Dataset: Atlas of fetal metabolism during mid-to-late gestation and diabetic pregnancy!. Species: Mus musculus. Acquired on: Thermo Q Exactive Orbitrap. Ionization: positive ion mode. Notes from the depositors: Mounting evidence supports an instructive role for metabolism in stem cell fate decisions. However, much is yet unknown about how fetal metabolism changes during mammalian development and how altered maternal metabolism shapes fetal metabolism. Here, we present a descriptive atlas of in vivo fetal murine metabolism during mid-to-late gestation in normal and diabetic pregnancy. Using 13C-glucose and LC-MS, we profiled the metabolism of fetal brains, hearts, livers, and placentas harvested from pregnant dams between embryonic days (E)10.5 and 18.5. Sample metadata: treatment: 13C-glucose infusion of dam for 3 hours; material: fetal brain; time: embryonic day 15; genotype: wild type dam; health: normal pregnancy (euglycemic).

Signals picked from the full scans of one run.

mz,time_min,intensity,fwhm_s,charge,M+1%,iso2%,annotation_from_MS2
118.1200,5.57,3.7e5,13,-,-,-,
130.0862,5.62,1.5e7,19,1,0,1,C6H12NO2+
131.0895,5.62,1.2e6,22,1,3,-,
152.0565,5.62,4.1e5,25,-,-,-,
116.0708,5.68,4.2e7,10,-,-,-,
118.1209,5.68,2.8e5,35,-,-,-,
70.0656,5.68,2.6e5,13,-,-,-,
116.0707,5.79,2.0e8,9,1,10,6,
117.0738,5.84,1.8e7,9,1,7,14,
170.0922,5.84,4.8e6,50,1,8,-,C7H12N3O2+
116.1048,5.84,2.2e6,28,1,9,7,
116.0659,5.84,1.2e6,25,-,-,-,
116.0835,5.84,9.9e5,16,1,15,-,
116.0620,5.84,4.5e5,28,1,16,11,
173.0919,5.84,2.6e5,29,-,-,-,
116.0581,5.89,1.4e6,22,1,8,3,
117.0680,5.89,8.3e5,28,-,-,-,
116.0543,5.89,6.3e5,28,1,10,8,
117.0710,5.89,6.2e5,19,-,-,-,
116.0884,5.89,5.4e5,28,1,11,-,
189.1232,5.89,4.3e5,25,1,10,12,
116.0600,5.89,2.3e5,19,-,-,-,
116.0707,5.94,2.3e8,19,1,9,5,
231.1337,5.94,5.7e6,25,1,17,11,C10H19N2O4+
70.0658,5.94,1.5e6,28,1,10,7,
138.0524,5.94,9.7e5,25,1,9,5,
120.0840,5.94,9.3e5,28,1,13,-,
117.1069,5.94,2.4e5,22,-,-,-,
327.1578,5.99,2.2e6,37,1,17,7,
116.0378,5.99,2.0e6,31,1,14,8,
116.0846,5.99,1.7e6,19,1,9,-,
116.0526,5.99,7.7e5,16,-,-,-,
136.0755,5.99,5.7e5,28,-,-,-,
116.0802,5.99,2.9e5,31,-,-,-,
116.0505,5.99,2.8e5,16,-,-,-,
117.0401,5.99,2.3e5,37,-,-,-,
162.1122,6.05,3.4e7,9,1,7,-,
160.1330,6.05,7.0e6,9,-,-,-,
116.0571,6.05,2.0e6,15,1,9,5,
133.0606,6.05,1.3e6,28,1,5,-,
116.0758,6.05,1.2e6,25,-,-,-,
248.1237,6.05,4.8e5,25,1,10,-,
115.0505,6.05,3.8e5,28,-,-,-,
182.0810,6.10,7.8e6,31,1,10,-,Tyrosine; C9H11NO3 [M+H]+
165.0544,6.10,5.7e5,28,1,9,-,
161.0919,6.10,4.7e5,28,-,-,-,
116.0857,6.15,9.7e5,22,1,9,-,
146.0810,6.15,9.7e5,25,1,7,-,C6H12NO3+
116.0752,6.15,9.5e5,15,-,-,-,
143.0814,6.15,6.3e5,25,1,7,-,
162.1020,6.15,2.6e5,31,-,-,-,
350.1009,6.15,2.3e5,22,1,17,21,
162.1656,6.20,1.1e6,9,1,8,-,
162.1063,6.20,1.0e6,25,-,-,-,
162.1122,6.25,1.4e8,25,1,8,1,C7H16NO3+
160.1331,6.25,2.6e7,22,1,9,5,
122.0812,6.25,2.3e6,28,1,5,-,
333.1682,6.25,2.5e5,25,1,18,-,
117.0682,6.25,2.4e5,16,-,-,-,
146.1174,6.30,2.7e6,25,1,7,-,C7H16NO2+
162.0888,6.30,1.5e6,13,1,7,-,
162.1653,6.30,9.4e5,13,1,9,-,
162.1045,6.30,9.1e5,22,-,-,-,
162.1191,6.30,8.5e5,25,-,-,-,
166.0529,6.30,7.5e5,22,1,7,4,Methionine sulfoxide; C5H11NO3S [M+H]+
197.0894,6.30,6.4e5,22,1,8,-,
163.1095,6.30,4.8e5,28,-,-,-,
162.0849,6.30,4.0e5,19,-,-,-,
162.1213,6.30,3.6e5,13,-,-,-,
162.0986,6.30,3.2e5,16,-,-,-,
160.1105,6.30,2.7e5,16,-,-,-,
203.1388,6.30,2.5e5,22,-,-,-,
175.1075,6.35,7.6e6,22,1,6,1,
162.0568,6.35,1.2e6,16,1,8,-,
385.1280,6.35,8.5e5,22,1,14,4,C14H20N6O5S [M+H]+
104.0709,6.41,3.6e6,16,1,5,-,
247.0573,6.51,6.3e5,20,1,8,-,
284.1334,6.51,4.8e5,29,1,11,21,
118.0776,6.63,2.8e5,16,-,-,-,
259.0920,6.63,2.4e5,20,1,13,-,
192.0500,6.63,2.2e5,48,-,-,-,
322.1060,6.68,3.2e5,23,1,13,-,
349.1169,6.73,5.4e6,23,1,13,4,C12H21N4O6S+
205.0681,6.73,8.9e5,23,1,17,8,
315.1577,6.73,3.2e5,39,-,-,-,
241.1290,6.73,2.8e5,23,1,10,-,
102.0553,6.79,1.9e6,10,1,9,-,C4H8NO2+
229.1179,6.79,1.1e6,48,1,10,2,
148.0966,6.79,5.1e5,22,1,6,-,
406.1312,6.79,2.3e5,22,1,14,-,
212.0947,6.84,2.6e7,41,1,8,4,C7H18NO4S+
191.1024,6.84,2.0e6,19,1,8,-,
276.1910,6.84,7.6e5,19,1,12,-,
120.0805,6.84,7.4e5,21,-,-,-,
120.0529,6.84,3.1e5,13,-,-,-,
120.0656,6.89,6.2e7,19,1,4,1,C4H10NO3+
102.0553,6.89,3.6e6,15,1,5,-,C4H8NO2+
74.0606,6.89,1.2e6,22,1,4,-,
331.1525,6.89,8.6e5,19,1,12,7,
142.0473,6.89,7.5e5,16,-,-,-,
263.0731,6.94,1.4e6,15,1,11,-,
120.0510,6.94,8.1e5,15,-,-,-,
120.0300,6.94,6.3e5,18,1,5,-,
120.0999,6.94,5.0e5,19,1,5,-,
120.0788,6.94,4.1e5,18,-,-,-,
290.1340,6.94,3.8e5,18,1,14,-,
360.1491,6.94,3.3e5,15,1,17,-,
219.0472,6.94,2.5e5,12,-,-,-,
120.0831,6.94,2.3e5,15,-,-,-,
212.0602,6.94,2.3e5,35,-,-,-,
132.0656,6.99,6.9e6,9,1,10,-,C5H10NO3+
280.0914,6.99,1.5e6,12,1,9,-,C8H20NO6P [M+Na]+
258.0637,6.99,9.8e5,24,-,-,-,
90.0554,6.99,5.0e5,22,-,-,-,
258.2158,6.99,3.4e5,24,-,-,-,
174.0872,6.99,3.2e5,15,-,-,-,
219.1336,6.99,3.0e5,15,-,-,-,
247.1397,6.99,2.9e5,18,1,18,-,
258.1096,7.04,1.3e8,15,1,9,1,C8H21NO6P+
336.0866,7.04,7.8e5,12,-,-,-,
362.0828,7.04,7.7e5,18,1,10,-,
261.1197,7.04,7.0e5,15,-,-,-,
231.1449,7.04,6.6e5,18,-,-,-,
343.1525,7.04,3.7e5,12,-,-,-,
170.0574,7.04,3.2e5,18,-,-,-,
124.9990,7.04,2.8e5,12,-,-,-,
146.1173,7.09,2.1e6,18,1,12,22,C7H16NO2+
132.0344,7.09,1.1e6,12,-,-,-,
258.0983,7.09,9.0e5,18,-,-,-,
258.0954,7.09,8.8e5,21,-,-,-,
284.1058,7.09,4.6e5,18,-,-,-,
259.1071,7.09,4.1e5,21,-,-,-,
515.2121,7.09,3.5e5,15,-,-,-,
143.0482,7.15,1.4e6,9,-,-,-,
245.0797,7.15,7.2e5,18,-,-,-,
132.0711,7.19,5.7e6,15,-,-,-,
389.1786,7.19,3.7e6,15,1,13,-,
343.1637,7.19,1.0e6,33,1,11,-,
132.1173,7.25,9.5e6,36,1,5,-,
90.0554,7.25,9.5e6,15,1,10,6,
132.0818,7.25,6.8e6,30,-,-,-,
132.0807,7.25,5.6e6,30,-,-,-,
132.0623,7.25,3.1e6,27,1,18,-,
132.0970,7.25,2.7e6,27,-,-,-,
93.0654,7.25,2.6e6,24,-,-,-,
132.0692,7.25,2.5e6,15,-,-,-,
72.0557,7.25,5.1e5,27,-,-,-,
590.1123,7.25,3.7e5,24,-,-,-,
126.0261,7.25,2.7e5,15,-,-,-,
257.0797,7.25,2.6e5,18,-,-,-,
715.1255,7.25,2.2e5,12,-,-,-,
132.0766,7.29,1.0e9,30,1,0,-,Creatine; C4H9N3O2 [M+H]+
133.0798,7.29,4.7e7,30,1,2,1,
263.1457,7.29,2.2e7,18,1,8,1,C8H19N6O4+
133.0737,7.29,1.1e7,18,1,4,-,
215.0692,7.29,5.0e6,18,1,13,8,
149.0829,7.29,1.7e6,9,-,-,-,
218.0793,7.29,1.2e6,21,-,-,-,
465.0980,7.29,9.7e5,18,1,25,-,
126.0371,7.29,8.4e5,18,-,-,-,
126.0060,7.29,8.2e5,15,-,-,-,
148.0033,7.29,4.7e5,33,-,-,-,
126.0588,7.29,4.7e5,21,-,-,-,
87.0789,7.29,3.7e5,30,-,-,-,
126.0221,7.35,6.4e7,27,1,2,5,
251.0361,7.35,1.4e7,21,1,3,8,
132.0361,7.35,1.0e7,18,1,5,-,
90.0554,7.35,8.6e6,24,1,11,7,
132.0717,7.35,6.6e6,24,-,-,-,
132.1157,7.35,6.5e6,18,1,7,-,
132.0583,7.35,5.4e6,15,1,10,-,
143.0483,7.35,5.0e6,24,-,-,-,
132.0555,7.35,2.7e6,21,-,-,-,
376.0504,7.35,2.2e6,18,1,7,14,
108.0116,7.35,1.7e6,30,-,-,-,
132.0848,7.35,1.5e6,24,-,-,-,
501.0650,7.35,9.8e5,18,1,13,15,
626.0792,7.35,5.7e5,18,-,-,-,
518.0913,7.35,5.4e5,18,-,-,-,
127.0212,7.35,5.3e5,21,-,-,-,
393.0767,7.35,5.1e5,18,-,-,-,
264.1425,7.35,4.2e5,18,-,-,-,
133.1197,7.35,3.6e5,30,-,-,-,
145.0443,7.35,2.5e5,24,-,-,-,
132.0876,7.40,1.5e6,27,-,-,-,
132.0988,7.40,1.5e6,18,-,-,-,
167.0482,7.40,3.6e5,27,-,-,-,
132.2030,7.40,3.3e5,30,-,-,-,
132.1195,7.45,1.5e6,12,-,-,-,
132.1006,7.45,6.0e5,27,-,-,-,
235.0413,7.45,5.2e5,22,-,-,-,
217.1291,7.45,5.0e5,21,-,-,-,
230.0953,7.45,3.7e5,27,-,-,-,
278.1454,7.45,3.0e5,21,-,-,-,
789.1289,7.45,2.5e5,22,-,-,-,
129.0658,7.45,2.5e5,24,-,-,-,
522.1189,7.45,2.3e5,22,-,-,-,
132.0370,7.50,7.4e6,12,-,-,-,
110.0272,7.50,2.0e6,15,-,-,-,
114.0663,7.50,1.6e6,36,-,-,-,
332.5610,7.50,1.5e6,18,2,25,-,
147.0283,7.50,6.8e5,15,-,-,-,
147.0693,7.50,4.9e5,15,-,-,-,
258.0751,7.50,2.4e5,21,-,-,-,
130.0500,7.55,1.1e7,21,1,15,-,
348.0695,7.55,2.7e6,24,1,13,-,
664.1151,7.55,2.4e6,21,1,25,9,
151.0896,7.55,7.7e5,21,-,-,-,
147.0823,7.55,5.8e5,15,-,-,-,
293.1448,7.55,4.1e5,15,-,-,-,
126.0605,7.55,3.3e5,30,-,-,-,
84.0447,7.55,3.2e5,15,-,-,-,
147.0811,7.55,2.9e5,18,-,-,-,
123.0556,7.55,2.4e5,24,-,-,-,
147.0762,7.60,8.5e7,21,1,15,13,C5H10N2O3 [M+H]+
133.0606,7.60,3.8e6,24,1,7,-,
150.0862,7.60,3.1e6,21,-,-,-,
148.0733,7.60,6.7e5,21,-,-,-,
190.1182,7.60,6.3e5,21,-,-,-,
106.0772,7.60,5.5e5,9,-,-,-,
160.1079,7.60,3.4e5,18,-,-,-,
152.0930,7.60,2.5e5,18,-,-,-,
101.0713,7.60,2.2e5,21,-,-,-,
156.0765,7.65,5.8e6,30,1,7,-,C6H9N3O2 [M+H]+
86.0605,7.65,6.3e5,9,-,-,-,
278.1241,7.65,5.5e5,18,-,-,-,
146.0922,7.65,4.5e5,21,-,-,-,
473.1189,7.65,4.0e5,21,-,-,-,
446.1858,7.70,1.1e6,21,1,17,-,C16H32NO13+
433.1050,7.70,3.3e5,18,-,-,-,
110.0715,7.70,2.6e5,28,-,-,-,
308.0903,7.80,1.7e7,24,1,11,4,
107.0809,7.80,1.5e6,18,1,10,-,
104.0988,7.80,7.0e5,18,1,15,-,
104.0418,7.80,3.9e5,18,-,-,-,
104.0594,7.80,3.8e5,15,-,-,-,
104.0815,7.80,3.7e5,15,-,-,-,
104.0745,7.80,3.6e5,21,-,-,-,
89.0512,7.80,3.4e5,15,-,-,-,
104.0674,7.80,3.3e5,12,-,-,-,
330.0722,7.80,2.8e5,18,-,-,-,
615.1737,7.80,2.5e5,15,-,-,-,
76.0398,7.80,2.3e5,9,-,-,-,
315.1576,7.85,1.5e6,24,1,19,13,
190.0706,7.85,6.2e5,21,1,15,-,
104.0431,7.85,6.1e5,21,1,12,-,
88.0479,7.85,4.5e5,24,-,-,-,
104.0737,7.85,3.5e5,18,-,-,-,
87.0638,7.85,3.3e5,21,-,-,-,
88.0672,7.85,2.7e5,21,-,-,-,
616.1712,7.85,2.3e5,18,-,-,-,
105.0679,7.85,2.2e5,21,-,-,-,
104.0578,7.85,2.2e5,15,-,-,-,
104.0709,7.91,5.3e7,18,1,14,12,
216.0628,7.91,3.3e6,21,1,5,-,
87.0445,7.91,3.0e6,15,-,-,-,
491.1562,7.91,1.6e6,21,1,17,-,
399.1283,7.95,9.6e5,21,1,10,-,
152.0736,7.95,9.2e5,15,-,-,-,
106.0501,7.95,9.0e5,24,1,9,-,
184.0645,8.00,3.0e6,24,-,-,-,
184.1069,8.00,1.2e6,28,-,-,-,
184.0620,8.00,1.1e6,27,-,-,-,
76.0399,8.00,8.9e5,15,-,-,-,
184.0730,8.05,4.4e8,24,1,6,1,C5H15NO4P+
367.1386,8.05,4.5e7,18,1,11,2,C10H29N2O8P2+
148.0603,8.05,2.6e7,24,-,-,-,glutamic acid; C5H9NO4 [M+H]+
150.0670,8.05,9.8e6,27,-,-,-,
149.0637,8.05,9.2e6,24,-,-,-,
151.0703,8.05,3.0e6,21,-,-,-,
130.0499,8.05,1.5e6,19,-,-,-,
185.0705,8.05,1.4e6,24,1,4,12,
550.2044,8.05,6.3e5,12,-,-,-,
124.9995,8.05,4.2e5,24,-,-,-,
98.9839,8.05,3.8e5,24,-,-,-,
582.2102,8.05,2.9e5,19,1,28,-,
339.1070,8.05,2.5e5,18,-,-,-,
102.0553,8.05,2.4e5,27,-,-,-,
339.1419,8.05,2.2e5,27,-,-,-,
184.1376,8.11,3.3e6,19,1,7,-,
184.1005,8.11,3.2e6,28,1,4,-,
162.0759,8.11,2.9e6,13,-,-,-,
184.0484,8.11,1.8e6,16,1,6,-,
184.0437,8.11,1.7e6,25,1,13,-,
395.1603,8.11,1.2e6,28,1,14,5,
184.0383,8.11,1.0e6,24,-,-,-,
184.0906,8.11,1.0e6,15,-,-,-,
427.1053,8.11,9.3e5,21,1,13,-,
184.0563,8.11,8.7e5,19,-,-,-,
118.0612,8.11,8.6e5,13,-,-,-,
184.0531,8.11,5.8e5,25,-,-,-,
184.0520,8.11,5.6e5,21,-,-,-,
184.1095,8.11,5.6e5,19,-,-,-,
184.0109,8.11,4.6e5,15,-,-,-,
184.0072,8.16,3.5e6,31,1,5,-,
184.1033,8.16,1.3e6,22,1,10,-,
184.0872,8.16,4.6e5,34,-,-,-,
359.1681,8.16,3.8e5,19,-,-,-,
164.0736,8.16,3.1e5,22,-,-,-,
389.1208,8.16,3.1e5,19,-,-,-,
176.0553,8.21,1.2e7,22,1,7,1,
176.1029,8.21,5.1e6,25,1,10,1,
399.1437,8.21,3.1e6,25,1,18,4,S-adenosyl-L-methionine; C15H22N6O5S [M+H]+
158.0446,8.21,1.4e6,22,1,7,-,
206.0551,8.21,7.6e5,31,-,-,-,
159.0762,8.21,7.4e5,28,1,9,-,
381.1024,8.21,3.1e5,19,-,-,-,
144.0654,8.21,2.4e5,25,-,-,-,
134.0447,8.26,3.9e6,22,1,17,10,
184.1418,8.26,9.7e5,16,-,-,-,
163.0792,8.26,2.3e5,28,-,-,-,
262.0502,8.32,3.0e6,46,-,-,-,
489.1138,8.36,4.3e6,19,1,15,3,Citicoline; C14H26N4O11P2 [M+H]+
245.0606,8.36,7.7e5,16,2,17,-,
245.1127,8.36,4.8e5,19,1,16,9,
378.0693,8.36,2.2e5,19,-,-,-,
173.0209,8.41,2.2e6,19,1,14,9,
176.0310,8.41,6.5e5,16,-,-,-,
356.0862,8.41,4.3e5,19,1,19,12,
190.0472,8.41,2.9e5,19,1,17,13,
276.1184,8.47,3.8e5,22,1,22,18,
325.0425,8.52,3.8e5,19,1,13,-,
212.0430,8.58,4.6e6,19,1,5,1,
428.0358,8.58,4.4e6,19,1,12,4,
608.0876,8.58,1.6e6,19,1,22,9,
231.0972,8.58,7.9e5,19,1,11,-,
625.1142,8.58,6.7e5,19,1,21,10,
204.0864,8.58,5.0e5,13,1,7,-,
192.0322,8.63,2.1e6,22,1,16,8,
195.0424,8.63,6.5e5,22,1,3,4,
191.0660,8.63,3.1e5,19,-,-,-,
126.1026,8.63,2.5e5,22,-,-,-,
353.0613,8.68,4.0e5,13,-,-,-,
569.0548,8.68,3.4e5,16,1,14,-,
400.1445,8.73,3.2e5,28,-,-,-,
325.0918,8.78,3.9e5,19,1,8,-,
142.0263,8.84,1.9e7,22,1,0,1,
283.0450,8.84,3.4e6,22,1,4,1,C4H17N2O8P2+
424.0637,8.84,1.5e6,19,1,8,3,
565.0827,8.84,6.3e5,19,1,9,4,
143.0297,8.84,4.4e5,22,-,-,-,
164.0081,8.84,2.8e5,38,-,-,-,
706.1020,8.84,2.7e5,12,1,15,-,
353.1134,8.89,8.3e5,22,1,10,4,
276.1550,8.89,3.1e5,19,1,12,-,
234.0767,8.89,2.7e5,28,1,8,-,
223.0744,8.94,3.2e5,19,1,6,-,
268.1023,8.99,3.9e5,16,1,10,-,C9H18NO8+
338.0758,8.99,2.8e5,19,1,9,-,
203.0525,9.04,4.5e6,22,1,6,1,
244.0789,9.04,1.2e6,22,1,10,-,
383.1153,9.04,6.4e5,22,1,12,3,
120.0657,9.04,4.6e5,34,1,4,-,
324.0585,9.04,2.3e5,25,1,10,-,
219.0263,9.04,2.3e5,22,-,-,-,
212.0947,9.10,2.0e7,159,1,7,5,C7H18NO4S+
198.0971,9.10,3.5e6,16,1,7,1,
171.1127,9.10,1.2e6,172,1,8,-,C8H15N2O2+
194.0844,9.10,4.1e5,378,-,-,-,
279.0471,9.10,2.9e5,16,-,-,-,
447.0669,9.20,1.3e6,19,1,13,3,
131.1179,9.20,2.6e5,25,1,15,-,
261.0366,9.25,3.7e5,19,1,23,16,
191.0661,9.36,2.3e5,19,1,10,-,
584.0878,9.46,3.4e5,19,1,42,-,Uridine diphosphate glucose; C15H24N2O17P2 [M+NH4]+
291.1294,9.46,2.2e5,19,1,30,18,
104.1097,9.52,2.6e5,23,-,-,-,
405.0085,9.52,2.6e5,22,1,13,-,
104.1073,9.57,2.1e7,23,1,0,-,C5H14NO [M]+
508.0023,9.57,4.1e6,23,1,12,5,
105.1106,9.57,1.2e6,23,1,2,-,
422.0352,9.57,4.7e5,23,1,12,5,
525.0286,9.57,2.6e5,23,1,15,-,
570.9979,9.62,6.3e5,23,1,28,16,
104.0789,9.62,3.0e5,19,1,6,-,
529.9688,9.62,2.9e5,23,1,29,18,
104.1353,9.62,2.5e5,29,1,5,-,
427.0944,9.62,2.4e5,19,1,14,8,
175.1440,9.68,1.2e6,23,1,8,-,C8H19N2O2+
364.0644,9.68,2.9e5,19,1,14,-,
212.0908,9.68,2.7e5,54,-,-,-,
104.0959,9.68,2.3e5,16,-,-,-,
278.0631,9.79,6.4e5,20,1,21,15,
261.0366,9.79,3.9e5,20,1,20,14,
243.0737,9.84,6.6e5,30,-,-,-,
305.0973,9.89,1.0e7,17,1,13,3,
148.0603,9.89,8.7e5,17,1,8,-,glutamic acid; C5H9NO4 [M+H]+
366.1500,9.89,7.9e5,16,1,15,3,
609.1874,9.89,2.5e5,17,1,28,-,
621.3180,9.89,2.2e5,47,-,-,-,
631.1694,9.95,1.4e6,17,1,26,8,C22H32N4NaO16+
327.0792,9.95,1.3e6,23,1,12,2,C11H16N2NaO8+
408.1605,9.95,9.1e5,20,1,16,4,
350.1550,9.95,6.8e5,17,1,15,3,
343.0532,9.95,2.8e5,23,1,13,6,
203.1502,10.01,2.8e6,24,1,9,-,C8H19N4O2+
404.0247,10.01,2.2e5,20,1,9,-,
613.1582,10.23,5.6e6,17,1,26,10,
307.0827,10.23,1.9e6,17,2,26,-,
635.1407,10.23,5.3e5,17,1,25,9,
